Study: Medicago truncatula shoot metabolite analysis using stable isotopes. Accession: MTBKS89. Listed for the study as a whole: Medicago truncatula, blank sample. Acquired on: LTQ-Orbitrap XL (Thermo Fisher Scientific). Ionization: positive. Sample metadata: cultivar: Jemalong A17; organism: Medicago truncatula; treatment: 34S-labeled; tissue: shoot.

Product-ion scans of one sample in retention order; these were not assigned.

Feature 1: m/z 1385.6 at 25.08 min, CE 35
- VERY STRONG [over 60%]: 1342.4 / 1358.8
- STRONG [25 to 60%]: 881.2 / 1041.9

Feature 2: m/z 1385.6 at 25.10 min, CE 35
- VERY STRONG [over 60%]: 1069.5

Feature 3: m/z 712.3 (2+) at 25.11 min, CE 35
- VERY STRONG [over 60%]: 453.2
- STRONG [25 to 60%]: 462.2 / 881.4
- MEDIUM [5 to 25%]: 312.3 / 387.2 / 519.2 / 528.2 / 532.3 / 550.3 / 689.3 / 694.2 / 835.4 / 977.3 / 1013.4

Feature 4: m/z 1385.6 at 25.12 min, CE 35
- VERY STRONG [over 60%]: 707.1 / 886.2
- STRONG [25 to 60%]: 866.4 / 1159.3

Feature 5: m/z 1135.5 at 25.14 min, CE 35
- VERY STRONG [over 60%]: 1073.4
- STRONG [25 to 60%]: 907.8 / 959.1 / 973.8 / 1062.9 / 1092.6
- MEDIUM [5 to 25%]: 576.2 / 596.2 / 713.3 / 735.4 / 811.7 / 876.4 / 895.8 / 1091.6

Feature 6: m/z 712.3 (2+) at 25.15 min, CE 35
- VERY STRONG [over 60%]: 453.2
- STRONG [25 to 60%]: 462.2 / 881.5
- MEDIUM [5 to 25%]: 312.2 / 387.2 / 519.4 / 528.4 / 550.3 / 689.2 / 693.2 / 694.2 / 835.5 / 977.3 / 1013.3

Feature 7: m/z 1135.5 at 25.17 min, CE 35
- VERY STRONG [over 60%]: 897.7 / 1040.5 / 1090.8 / 1117.4
- STRONG [25 to 60%]: 831.6 / 900.6 / 1006.0 / 1091.6
- MEDIUM [5 to 25%]: 463.2 / 520.1 / 659.7 / 820.7 / 1043.4 / 1085.2

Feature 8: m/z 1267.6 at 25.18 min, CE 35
- VERY STRONG [over 60%]: 1028.8 / 1249.2
- STRONG [25 to 60%]: 923.5 / 937.6 / 970.9 / 1073.5 / 1168.6
- MEDIUM [5 to 25%]: 615.8 / 734.5 / 993.2 / 1191.6 / 1235.5

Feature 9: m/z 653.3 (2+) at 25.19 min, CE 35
- VERY STRONG [over 60%]: 895.4
- STRONG [25 to 60%]: 1027.4
- MEDIUM [5 to 25%]: 394.1 / 514.3 / 587.2 / 635.3 / 787.3

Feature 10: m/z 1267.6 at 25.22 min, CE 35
- VERY STRONG [over 60%]: 1230.4 / 1249.7
- STRONG [25 to 60%]: 445.1 / 619.3 / 697.6 / 842.7 / 1120.5 / 1235.4
- MEDIUM [5 to 25%]: 811.5 / 929.7 / 947.3 / 1014.9 / 1051.6 / 1072.7

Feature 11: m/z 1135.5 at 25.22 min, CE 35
- VERY STRONG [over 60%]: 959.5 / 1093.1 / 1100.6 / 1117.6
- STRONG [25 to 60%]: 462.2 / 529.5 / 556.0 / 679.2 / 686.3 / 897.4 / 943.3 / 997.1 / 1057.5 / 1091.4

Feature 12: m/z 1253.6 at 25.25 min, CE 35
- VERY STRONG [over 60%]: 1015.3
- STRONG [25 to 60%]: 509.2 / 599.9 / 821.7 / 915.4 / 1001.7 / 1077.4 / 1091.5 / 1098.7 / 1215.7 / 1235.5
- MEDIUM [5 to 25%]: 751.1 / 1014.5 / 1199.2

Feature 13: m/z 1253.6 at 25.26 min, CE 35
- VERY STRONG [over 60%]: 518.3 / 1035.9 / 1064.6 / 1103.8
- STRONG [25 to 60%]: 490.3 / 526.4 / 564.2 / 649.3 / 759.7 / 798.1 / 804.0 / 1013.8 / 1168.6 / 1184.1

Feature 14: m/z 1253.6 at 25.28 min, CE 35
- VERY STRONG [over 60%]: 1198.8
- STRONG [25 to 60%]: 576.7
- MEDIUM [5 to 25%]: 484.1 / 661.2 / 921.1 / 1216.1

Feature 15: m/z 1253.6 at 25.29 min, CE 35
- VERY STRONG [over 60%]: 1044.9
- STRONG [25 to 60%]: 433.3 / 454.6 / 518.6 / 1018.0
- MEDIUM [5 to 25%]: 411.1 / 473.3 / 863.2 / 935.4 / 1016.8 / 1194.5 / 1213.5 / 1221.0 / 1237.5

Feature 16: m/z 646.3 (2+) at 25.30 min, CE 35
- VERY STRONG [over 60%]: 881.4
- STRONG [25 to 60%]: 1013.4
- MEDIUM [5 to 25%]: 387.2 / 441.4 / 580.3 / 615.3
- WEAK [up to 5%]: 279.1 / 410.3

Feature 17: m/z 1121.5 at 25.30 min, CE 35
- VERY STRONG [over 60%]: 990.1
- STRONG [25 to 60%]: 890.1
- MEDIUM [5 to 25%]: 554.9 / 678.1 / 777.8 / 778.5 / 779.2 / 790.1 / 878.1 / 883.2 / 930.5 / 970.1 / 982.8 / 1089.9

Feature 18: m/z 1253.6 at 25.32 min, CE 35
- VERY STRONG [over 60%]: 1138.9
- STRONG [25 to 60%]: 427.3 / 473.0 / 518.1 / 519.0 / 602.3 / 646.6 / 663.0 / 665.2 / 715.1 / 840.9 / 882.4 / 1043.6 / 1219.0

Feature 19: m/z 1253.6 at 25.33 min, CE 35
- VERY STRONG [over 60%]: 804.2 / 1120.4 / 1174.5 / 1232.8
- STRONG [25 to 60%]: 591.2 / 659.1 / 695.7 / 836.4 / 885.2 / 1048.3 / 1210.5 / 1212.2
- MEDIUM [5 to 25%]: 875.0 / 1209.3

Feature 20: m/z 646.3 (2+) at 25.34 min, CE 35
- VERY STRONG [over 60%]: 881.4
- STRONG [25 to 60%]: 1013.4
- MEDIUM [5 to 25%]: 321.2 / 387.2 / 410.4 / 441.3 / 580.3 / 615.3
- WEAK [up to 5%]: 967.4

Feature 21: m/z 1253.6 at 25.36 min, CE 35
- VERY STRONG [over 60%]: 1203.5
- STRONG [25 to 60%]: 618.4 / 851.3 / 1077.4

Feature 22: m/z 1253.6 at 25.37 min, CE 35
- VERY STRONG [over 60%]: 352.1 / 736.1 / 957.4 / 979.3 / 1232.4
- STRONG [25 to 60%]: 456.1 / 483.3 / 583.6 / 625.4 / 631.5 / 752.6 / 876.5 / 1077.2 / 1114.6

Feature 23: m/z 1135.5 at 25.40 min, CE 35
- VERY STRONG [over 60%]: 1059.2 / 1120.0
- STRONG [25 to 60%]: 972.2 / 1121.4
- MEDIUM [5 to 25%]: 454.1 / 467.3 / 607.4 / 702.4 / 784.5 / 955.7 / 964.3 / 972.9 / 975.5 / 1117.4

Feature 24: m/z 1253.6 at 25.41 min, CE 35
- VERY STRONG [over 60%]: 1104.5 / 1221.6
- STRONG [25 to 60%]: 691.2 / 865.3 / 869.5 / 921.8 / 973.6 / 1048.3 / 1235.6
- MEDIUM [5 to 25%]: 455.0 / 597.3 / 1033.3 / 1230.0

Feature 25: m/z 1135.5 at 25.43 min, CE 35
- VERY STRONG [over 60%]: 1120.2
- STRONG [25 to 60%]: 411.7 / 513.6 / 957.9 / 1117.2 / 1124.4
- MEDIUM [5 to 25%]: 495.4 / 653.3 / 703.5 / 772.7 / 929.4 / 973.6 / 1065.6 / 1073.7

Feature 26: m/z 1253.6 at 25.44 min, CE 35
- VERY STRONG [over 60%]: 669.4 / 776.8 / 810.6 / 975.4
- STRONG [25 to 60%]: 545.2 / 799.8 / 868.3 / 1209.7

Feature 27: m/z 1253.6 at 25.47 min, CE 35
- VERY STRONG [over 60%]: 873.9 / 1091.1 / 1168.9 / 1235.3
- STRONG [25 to 60%]: 457.5 / 701.3 / 1073.1 / 1103.7 / 1107.5 / 1184.6 / 1209.3 / 1220.6
- MEDIUM [5 to 25%]: 529.3 / 1221.4

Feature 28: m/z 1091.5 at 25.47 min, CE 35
- VERY STRONG [over 60%]: 881.4 / 991.5 / 1047.9 / 1073.2 / 1074.5
- STRONG [25 to 60%]: 461.0 / 548.2 / 788.7 / 797.1 / 813.6 / 872.3 / 882.2 / 998.3 / 1059.6

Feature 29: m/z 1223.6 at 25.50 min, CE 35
- VERY STRONG [over 60%]: 1223.2
- STRONG [25 to 60%]: 891.0 / 990.3 / 1091.2
- MEDIUM [5 to 25%]: 780.0 / 858.8 / 880.3 / 971.2 / 991.2 / 995.6 / 1026.5 / 1090.2 / 1134.6 / 1179.6

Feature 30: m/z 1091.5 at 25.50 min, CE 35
- VERY STRONG [over 60%]: 1025.7
- STRONG [25 to 60%]: 493.6 / 601.5 / 741.1 / 759.6 / 761.4 / 905.3 / 963.4 / 992.0 / 1005.5 / 1043.8
- MEDIUM [5 to 25%]: 381.2 / 1047.8 / 1073.6

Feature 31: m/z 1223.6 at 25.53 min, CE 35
- VERY STRONG [over 60%]: 991.2
- STRONG [25 to 60%]: 814.7 / 878.3 / 890.9 / 978.8 / 980.1 / 1090.3 / 1091.1 / 1160.3 / 1162.0
- MEDIUM [5 to 25%]: 867.0 / 1092.0 / 1146.7 / 1178.4

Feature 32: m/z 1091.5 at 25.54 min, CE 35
- VERY STRONG [over 60%]: 383.2 / 988.8
- STRONG [25 to 60%]: 642.7 / 767.3 / 844.1 / 890.4 / 941.5 / 967.5 / 1030.9 / 1048.0 / 1055.0 / 1072.9 / 1073.7 / 1074.9

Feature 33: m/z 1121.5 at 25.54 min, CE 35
- VERY STRONG [over 60%]: 990.0
- STRONG [25 to 60%]: 778.0 / 890.2
- MEDIUM [5 to 25%]: 631.7 / 666.1 / 790.0 / 815.4 / 878.2 / 879.1 / 1090.5 / 1091.8 / 1098.1 / 1103.3 / 1110.3

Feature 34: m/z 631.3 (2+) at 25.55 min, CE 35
- VERY STRONG [over 60%]: 565.3
- STRONG [25 to 60%]: 519.3 / 541.3 / 550.2 / 1099.4 / 1129.4
- MEDIUM [5 to 25%]: 496.3 / 501.4 / 510.2 / 527.2 / 581.2 / 587.5 / 600.4 / 851.2

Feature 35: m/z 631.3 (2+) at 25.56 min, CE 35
- VERY STRONG [over 60%]: 477.0 / 550.1 / 558.0
- STRONG [25 to 60%]: 468.0 / 565.4 / 777.2 / 953.0
- MEDIUM [5 to 25%]: 387.1 / 469.1 / 541.3 / 615.1 / 791.0 / 1099.3 / 1129.5

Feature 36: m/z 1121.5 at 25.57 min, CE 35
- VERY STRONG [over 60%]: 989.9
- MEDIUM [5 to 25%]: 637.4 / 729.4 / 757.8 / 778.1 / 878.0 / 890.1 / 1023.2 / 1077.3 / 1097.9 / 1103.3 / 1105.1 / 1105.8 / 1112.3

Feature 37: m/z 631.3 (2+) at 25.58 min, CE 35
- VERY STRONG [over 60%]: 565.4
- STRONG [25 to 60%]: 541.4 / 550.2 / 1099.4 / 1129.4
- MEDIUM [5 to 25%]: 381.2 / 490.5 / 510.2 / 519.1 / 527.4 / 587.5 / 599.2 / 600.3 / 613.4

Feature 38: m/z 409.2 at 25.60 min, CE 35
- VERY STRONG [over 60%]: 352.9
- MEDIUM [5 to 25%]: 335.1

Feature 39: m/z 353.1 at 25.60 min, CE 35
- VERY STRONG [over 60%]: 335.0
- STRONG [25 to 60%]: 105.0
- MEDIUM [5 to 25%]: 231.0 / 317.0 / 337.2

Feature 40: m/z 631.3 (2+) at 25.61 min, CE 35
- VERY STRONG [over 60%]: 565.3 / 587.5
- STRONG [25 to 60%]: 541.2 / 550.2 / 599.3 / 613.5 / 1099.3 / 1129.4
- MEDIUM [5 to 25%]: 453.2 / 510.3 / 519.2 / 527.3 / 532.4 / 612.5

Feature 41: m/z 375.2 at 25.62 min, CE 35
- VERY STRONG [over 60%]: 253.1 / 357.0
- STRONG [25 to 60%]: 235.1 / 271.1
- MEDIUM [5 to 25%]: 339.0 / 356.3
- WEAK [up to 5%]: 338.3

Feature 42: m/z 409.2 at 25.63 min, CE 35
- VERY STRONG [over 60%]: 353.0
- MEDIUM [5 to 25%]: 335.2 / 352.3

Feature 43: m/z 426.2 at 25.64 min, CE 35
- VERY STRONG [over 60%]: 408.8
- MEDIUM [5 to 25%]: 353.1

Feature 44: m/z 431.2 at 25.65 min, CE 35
- VERY STRONG [over 60%]: 375.2 / 387.3
- MEDIUM [5 to 25%]: 331.3 / 345.3

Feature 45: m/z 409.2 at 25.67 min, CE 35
- VERY STRONG [over 60%]: 352.9
- MEDIUM [5 to 25%]: 335.1

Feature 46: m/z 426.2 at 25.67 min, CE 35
- VERY STRONG [over 60%]: 408.9
- MEDIUM [5 to 25%]: 353.1

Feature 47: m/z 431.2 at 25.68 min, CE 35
- VERY STRONG [over 60%]: 375.3 / 387.4
- MEDIUM [5 to 25%]: 331.3
- WEAK [up to 5%]: 345.4

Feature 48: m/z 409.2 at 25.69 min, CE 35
- VERY STRONG [over 60%]: 352.9
- MEDIUM [5 to 25%]: 335.1

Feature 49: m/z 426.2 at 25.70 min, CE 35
- VERY STRONG [over 60%]: 409.0
- MEDIUM [5 to 25%]: 352.9 / 408.2

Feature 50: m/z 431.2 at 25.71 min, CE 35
- VERY STRONG [over 60%]: 375.2 / 387.3
- MEDIUM [5 to 25%]: 331.3
- WEAK [up to 5%]: 345.3

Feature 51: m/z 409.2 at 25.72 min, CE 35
- VERY STRONG [over 60%]: 352.9
- MEDIUM [5 to 25%]: 335.1

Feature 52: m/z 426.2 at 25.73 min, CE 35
- VERY STRONG [over 60%]: 408.8
- MEDIUM [5 to 25%]: 353.1

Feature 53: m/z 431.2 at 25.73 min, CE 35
- VERY STRONG [over 60%]: 375.3 / 387.3
- MEDIUM [5 to 25%]: 331.2 / 345.4

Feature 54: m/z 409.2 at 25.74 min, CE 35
- VERY STRONG [over 60%]: 353.0
- MEDIUM [5 to 25%]: 335.1

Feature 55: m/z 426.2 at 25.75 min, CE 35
- VERY STRONG [over 60%]: 408.9
- MEDIUM [5 to 25%]: 353.0 / 408.1

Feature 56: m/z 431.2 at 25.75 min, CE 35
- VERY STRONG [over 60%]: 375.3 / 387.3
- MEDIUM [5 to 25%]: 331.2
- WEAK [up to 5%]: 345.3

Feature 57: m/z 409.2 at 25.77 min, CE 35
- VERY STRONG [over 60%]: 353.0
- MEDIUM [5 to 25%]: 335.1

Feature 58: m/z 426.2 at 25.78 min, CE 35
- VERY STRONG [over 60%]: 408.9
- MEDIUM [5 to 25%]: 353.0 / 408.2

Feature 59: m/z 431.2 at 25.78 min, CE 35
- VERY STRONG [over 60%]: 375.3 / 387.3
- MEDIUM [5 to 25%]: 331.2
- WEAK [up to 5%]: 345.3

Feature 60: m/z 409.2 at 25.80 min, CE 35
- VERY STRONG [over 60%]: 352.9
- MEDIUM [5 to 25%]: 335.0
